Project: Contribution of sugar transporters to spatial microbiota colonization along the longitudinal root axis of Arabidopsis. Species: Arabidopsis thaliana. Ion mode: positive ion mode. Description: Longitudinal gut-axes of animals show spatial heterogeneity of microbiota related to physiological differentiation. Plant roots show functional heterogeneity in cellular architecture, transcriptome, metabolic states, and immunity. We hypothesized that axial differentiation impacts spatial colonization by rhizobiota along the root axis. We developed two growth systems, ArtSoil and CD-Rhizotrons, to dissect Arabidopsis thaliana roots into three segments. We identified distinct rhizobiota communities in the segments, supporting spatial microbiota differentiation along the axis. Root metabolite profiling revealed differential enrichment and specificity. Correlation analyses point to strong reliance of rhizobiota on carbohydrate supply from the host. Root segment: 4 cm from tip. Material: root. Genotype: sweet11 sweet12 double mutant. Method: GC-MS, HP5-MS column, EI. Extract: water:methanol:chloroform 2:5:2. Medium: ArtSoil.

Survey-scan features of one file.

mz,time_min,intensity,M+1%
145.0,16.36,2.7e3,-
117.0,16.36,7.3e3,16
221.0,16.38,3.0e3,-
169.0,16.40,1.7e3,-
361.1,16.41,4.9e3,33
218.0,16.41,1.8e3,-
319.1,16.43,8.0e3,32
205.1,16.43,4.5e3,-
103.0,16.44,4.0e3,-
296.1,16.44,2.3e3,-
83.0,16.44,2.1e3,-
71.0,16.44,1.8e3,-
97.0,16.44,2.6e3,-
290.1,16.47,2.1e3,-
217.1,16.50,6.1e3,-
202.0,16.50,1.9e3,-
316.1,16.50,5.6e3,30
301.0,16.50,2.0e3,-
204.0,16.54,1.9e3,-
221.0,16.55,6.4e3,-
222.0,16.55,1.8e3,-
111.1,16.59,1.9e3,-
126.0,16.59,4.3e3,-
157.1,16.59,6.1e3,19
97.0,16.59,3.2e3,-
155.0,16.59,2.7e3,-
83.0,16.59,1.9e3,-
139.1,16.60,3.3e3,-
229.1,16.60,2.0e3,-
319.1,16.64,2.7e3,-
355.1,16.68,5.7e3,-
283.0,16.68,3.2e3,24
356.0,16.68,2.4e3,-
205.0,16.68,2.1e3,-
204.0,16.68,1.9e3,-
429.1,16.68,1.8e3,37
281.0,16.68,1.6e4,-
369.1,16.68,1.6e4,41
282.0,16.68,5.4e3,-
341.0,16.68,4.6e3,33
267.0,16.68,3.0e3,-
265.0,16.68,2.3e3,29
373.2,16.68,2.2e3,34
145.0,16.68,1.8e3,-
326.9,16.68,1.7e3,34
126.1,16.69,6.5e3,-
111.1,16.69,3.8e3,-
83.0,16.69,2.9e3,-
143.0,16.69,2.5e3,-
231.1,16.69,1.9e3,-
139.1,16.69,5.3e3,17
155.1,16.69,4.8e3,-
97.1,16.69,4.4e3,-
125.0,16.69,2.0e3,-
201.1,16.69,1.8e3,-
247.1,16.69,1.7e3,25
108.0,16.69,1.7e3,-
157.1,16.70,1.1e4,14
229.1,16.70,3.8e3,23
85.1,16.73,3.7e3,-
71.1,16.74,4.1e3,-
99.0,16.74,1.8e3,-
203.0,16.74,1.7e3,-
113.0,16.74,1.8e3,-
218.0,16.75,1.7e3,-
355.0,16.78,1.9e3,36
221.1,16.78,1.4e4,24
295.1,16.78,3.8e3,31
369.1,16.79,1.9e3,-
203.1,16.79,2.1e3,-
299.2,16.82,1.9e3,29
157.1,16.86,8.4e3,13
229.1,16.86,3.3e3,-
81.1,16.86,7.2e3,-
67.0,16.86,6.5e3,-
135.0,16.86,4.3e3,-
83.1,16.86,4.2e3,-
109.1,16.86,4.0e3,-
82.1,16.86,3.9e3,-
150.0,16.86,3.6e3,-
68.0,16.86,3.0e3,-
111.1,16.86,2.8e3,-
178.1,16.86,2.8e3,-
139.0,16.86,2.7e3,-
164.0,16.86,2.5e3,-
123.0,16.86,2.2e3,-
124.0,16.86,1.9e3,-
337.2,16.86,8.9e3,28
262.2,16.86,5.5e3,25
97.1,16.86,4.6e3,-
155.0,16.86,3.4e3,-
136.0,16.86,2.4e3,-
220.2,16.86,2.3e3,-
98.0,16.89,3.5e3,-
222.1,16.89,3.1e3,-
199.1,16.89,2.9e3,-
116.0,16.89,1.9e3,-
117.0,16.89,1.6e4,13
339.3,16.89,1.5e4,29
129.0,16.89,1.3e4,-
145.0,16.89,6.9e3,-
96.1,16.89,6.0e3,-
132.0,16.89,4.3e3,-
84.1,16.89,3.6e3,-
264.2,16.89,3.0e3,-
180.1,16.89,2.5e3,-
354.2,16.89,1.8e3,-
169.0,16.89,1.7e3,-
110.1,16.89,3.2e3,-
130.0,16.89,2.5e3,-
185.0,16.89,2.4e3,-
146.0,16.90,1.9e3,-
314.3,16.90,1.0e4,30
203.1,16.90,4.8e3,-
160.1,16.90,1.7e3,-
262.1,16.91,1.7e3,-
268.2,16.91,6.8e3,24
337.2,16.91,2.6e3,-
108.1,16.91,5.3e3,-
80.0,16.91,4.5e3,-
94.0,16.91,3.7e3,-
119.0,16.91,2.9e3,-
122.0,16.91,2.4e3,-
163.0,16.91,1.8e3,-
95.1,16.92,7.7e3,-
93.1,16.92,6.5e3,-
91.0,16.92,4.2e3,-
121.0,16.92,3.9e3,-
335.2,16.92,3.8e3,35
105.0,16.92,3.1e3,-
136.0,16.92,2.6e3,-
173.0,16.92,2.2e3,-
134.0,16.92,1.8e3,-
233.0,16.92,1.8e3,-
107.1,16.92,4.0e3,-
339.2,16.93,9.0e3,30
217.0,16.96,4.3e3,-
333.1,16.97,1.0e4,36
221.0,16.99,5.3e3,-
372.2,16.99,7.1e3,32
171.0,17.00,3.1e3,-
70.1,17.05,1.0e4,-
100.0,17.05,2.9e3,-
237.2,17.05,2.1e3,-
106.0,17.05,2.0e3,-
84.1,17.05,1.6e4,-
109.1,17.05,1.5e4,-
72.1,17.05,1.5e4,-
85.1,17.05,1.5e4,-
215.1,17.05,1.4e4,25
241.1,17.05,1.4e4,-
61.0,17.05,1.3e4,8
105.0,17.05,1.2e4,-
89.0,17.05,1.2e4,-
99.0,17.05,1.2e4,-
188.1,17.05,1.2e4,-
327.3,17.05,1.2e4,28
112.1,17.05,1.2e4,-
255.1,17.05,1.0e4,27
135.1,17.05,8.9e3,17
199.1,17.05,8.2e3,-
173.1,17.05,8.1e3,-
96.1,17.05,7.7e3,-
93.1,17.05,7.6e3,-
125.1,17.05,7.6e3,-
121.1,17.05,7.5e3,-
355.3,17.05,7.4e3,-
154.1,17.05,7.2e3,-
157.0,17.05,7.1e3,-
174.0,17.05,6.8e3,22
115.0,17.05,6.5e3,-
82.1,17.05,6.3e3,-
203.1,17.05,6.1e3,-
101.0,17.05,6.1e3,-
107.1,17.05,6.1e3,-
269.2,17.05,5.9e3,-
68.1,17.05,5.8e3,-
244.1,17.05,5.7e3,-
223.2,17.05,5.6e3,-
123.1,17.05,5.3e3,-
339.3,17.05,5.1e3,-
86.0,17.05,4.8e3,-
91.1,17.05,4.6e3,-
126.1,17.05,4.3e3,-
87.0,17.05,4.2e3,-
210.1,17.05,4.2e3,-
113.1,17.05,3.7e3,-
168.1,17.05,3.7e3,-
139.1,17.05,3.6e3,-
110.0,17.05,3.6e3,-
189.1,17.05,3.6e3,-
155.0,17.05,3.5e3,-
140.1,17.05,3.0e3,-
153.1,17.05,3.0e3,-
88.0,17.05,3.0e3,-
181.1,17.05,2.6e3,-
237.1,17.05,2.6e3,-
266.2,17.05,2.4e3,-
163.0,17.05,2.3e3,21
90.0,17.05,2.1e3,-
94.1,17.05,2.1e3,-
124.1,17.05,2.0e3,-
158.0,17.05,1.8e3,-
267.1,17.05,1.8e3,-
114.0,17.05,1.8e3,-
238.1,17.05,1.7e3,-
271.2,17.06,1.6e4,25
229.1,17.06,8.5e3,-
311.2,17.06,8.0e3,35
285.2,17.06,7.5e3,-
213.1,17.06,6.8e3,20
283.2,17.06,6.6e3,24
167.1,17.06,2.9e3,-
141.0,17.06,2.7e3,-
286.2,17.06,2.6e3,29
200.1,17.06,2.5e3,-
224.1,17.06,1.9e3,-
325.2,17.06,1.9e3,-
177.0,17.06,1.9e3,-
205.0,17.06,1.9e3,-
291.1,17.08,3.0e3,-
204.0,17.08,4.6e3,-
423.1,17.09,2.1e3,-
315.1,17.09,1.2e4,30
369.1,17.09,4.4e3,-
270.1,17.09,3.6e3,-
345.1,17.09,2.6e3,-
370.0,17.09,2.4e3,-
225.0,17.09,2.3e3,-
394.1,17.09,1.9e3,-
433.2,17.09,1.7e3,44
211.0,17.09,1.1e4,18
191.0,17.09,8.2e3,21
217.1,17.09,5.1e3,-
398.1,17.09,4.7e3,35
587.3,17.09,4.1e3,42
230.1,17.09,4.0e3,-
318.1,17.09,3.3e3,-
239.0,17.09,3.3e3,-
305.1,17.09,2.6e3,-
407.0,17.09,2.3e3,39
245.1,17.09,2.1e3,-
387.1,17.09,2.0e3,37
497.1,17.09,1.8e3,35
432.2,17.09,1.8e3,-
422.1,17.10,4.3e3,-
169.0,17.10,2.9e3,-
142.0,17.10,1.8e3,-
228.0,17.10,1.0e4,-
184.0,17.11,3.3e3,-
297.1,17.12,2.6e3,-
216.0,17.12,2.3e3,-
259.1,17.12,2.2e3,-
185.0,17.12,1.7e3,-
156.1,17.12,1.2e4,-
183.0,17.12,8.3e3,-
128.1,17.12,8.2e3,-
325.1,17.12,7.7e3,-
100.0,17.12,4.8e3,-
115.1,17.12,4.0e3,-
326.1,17.12,3.4e3,-
218.1,17.12,3.1e3,-
154.0,17.12,3.0e3,-
324.1,17.12,2.4e3,-
516.2,17.12,2.1e3,51
139.0,17.12,2.0e3,-
114.0,17.12,1.9e3,-
188.0,17.12,1.9e3,-
346.1,17.12,1.8e3,-
426.1,17.12,1.8e3,41
210.0,17.12,2.8e3,-
274.1,17.12,2.5e3,-
179.0,17.13,3.4e3,-
310.2,17.15,4.8e3,30
266.2,17.15,2.2e3,-
333.1,17.19,1.1e4,37
103.0,17.19,6.0e3,-
172.0,17.20,2.4e3,-
85.0,17.28,1.7e3,-
235.0,17.29,2.4e3,-
176.9,17.29,2.1e3,-
205.0,17.29,1.4e4,-
191.0,17.29,1.2e4,-
399.0,17.29,1.2e4,43
489.1,17.29,1.2e4,49
133.0,17.29,1.1e4,-
131.0,17.29,9.9e3,-
145.0,17.29,8.4e3,-
413.1,17.29,6.4e3,-
385.0,17.29,6.0e3,40
193.0,17.29,5.9e3,23
249.0,17.29,5.7e3,25
266.0,17.29,5.2e3,-
251.0,17.29,4.8e3,-
206.0,17.29,4.7e3,-
280.1,17.29,4.6e3,-
577.2,17.29,3.5e3,59
87.0,17.29,3.4e3,-
323.0,17.29,3.4e3,-
253.0,17.29,3.3e3,-
463.0,17.29,3.3e3,41
414.1,17.29,3.1e3,-
192.0,17.29,3.0e3,-
219.1,17.29,3.0e3,-
383.0,17.29,2.8e3,-
353.0,17.29,2.8e3,-
134.0,17.29,2.6e3,-
285.0,17.29,2.6e3,15
189.0,17.29,2.3e3,-
132.0,17.29,2.1e3,-
154.9,17.29,2.0e3,-
263.0,17.29,2.0e3,31
564.1,17.29,1.7e3,-
549.0,17.29,1.7e3,50
265.0,17.29,1.6e4,-
279.0,17.29,1.1e4,-
339.0,17.29,1.1e4,-
461.0,17.29,1.0e4,40
475.0,17.29,9.5e3,51
535.0,17.29,9.2e3,52
505.1,17.29,8.0e3,37
459.0,17.29,7.1e3,48
117.0,17.29,5.1e3,-
491.1,17.29,4.5e3,34
340.0,17.29,4.4e3,-
473.0,17.29,3.8e3,47
537.0,17.29,3.8e3,41
477.0,17.29,3.1e3,48
386.9,17.29,2.8e3,40
533.0,17.29,2.7e3,51
519.0,17.29,2.6e3,-
563.1,17.29,2.3e3,-
162.9,17.29,2.2e3,-
579.1,17.29,2.1e3,39
487.1,17.29,2.0e3,43
161.0,17.29,1.9e3,-
519.9,17.29,1.7e3,-
520.9,17.29,1.7e3,51
593.0,17.30,1.7e3,59
456.9,17.30,1.7e3,42
70.0,17.33,2.0e3,-
152.1,17.33,1.9e3,20
218.1,17.38,8.0e3,23
117.0,17.39,7.8e3,16
116.0,17.39,3.5e3,-
161.0,17.39,1.8e3,-
71.1,17.42,3.7e3,-
85.1,17.42,3.2e3,-
221.0,17.47,2.8e3,-
169.0,17.55,1.8e3,-
216.1,17.55,3.1e3,-
203.1,17.56,1.1e4,-
204.0,17.56,3.4e3,-
98.0,17.57,1.9e3,-
282.1,17.58,3.1e3,-
290.1,17.63,3.6e3,33
319.1,17.63,1.8e3,-
205.0,17.63,1.7e3,-
131.0,17.66,7.5e3,17
281.0,17.69,1.6e4,31
355.1,17.69,6.4e3,35
369.1,17.69,1.6e4,40
341.0,17.69,4.2e3,36
266.9,17.69,3.8e3,31
205.0,17.69,2.2e3,-
264.9,17.69,2.2e3,29
326.9,17.69,1.8e3,-
279.0,17.69,1.7e3,-
355.2,17.79,2.9e3,27
204.0,17.80,3.6e3,-
205.0,17.80,1.8e3,-
218.0,17.82,1.7e3,-
315.1,17.82,6.2e3,25
217.0,17.82,5.8e3,-
357.1,17.83,2.1e3,29
299.0,17.83,7.1e3,25
387.1,17.83,4.1e3,41
129.0,17.83,2.2e3,-
247.1,17.84,1.8e3,-
204.0,17.91,2.2e3,-
160.0,17.91,4.4e3,-
161.0,17.91,2.1e3,-
301.0,17.91,2.0e3,29
218.0,17.91,1.8e3,-
116.0,17.91,1.7e3,-
299.0,17.91,1.3e4,-
387.1,17.91,1.1e4,35
217.1,17.91,5.9e3,-
247.1,17.91,5.7e3,21
315.1,17.91,4.8e3,35
357.1,17.91,4.8e3,29
129.0,17.91,4.1e3,-
157.0,17.91,2.8e3,-
471.1,17.91,1.9e3,40
331.0,17.91,1.9e3,34
300.0,17.92,4.7e3,-
314.1,17.92,1.8e3,-
221.1,17.93,4.4e3,25
131.0,18.00,9.0e3,-
372.2,18.00,1.9e3,36
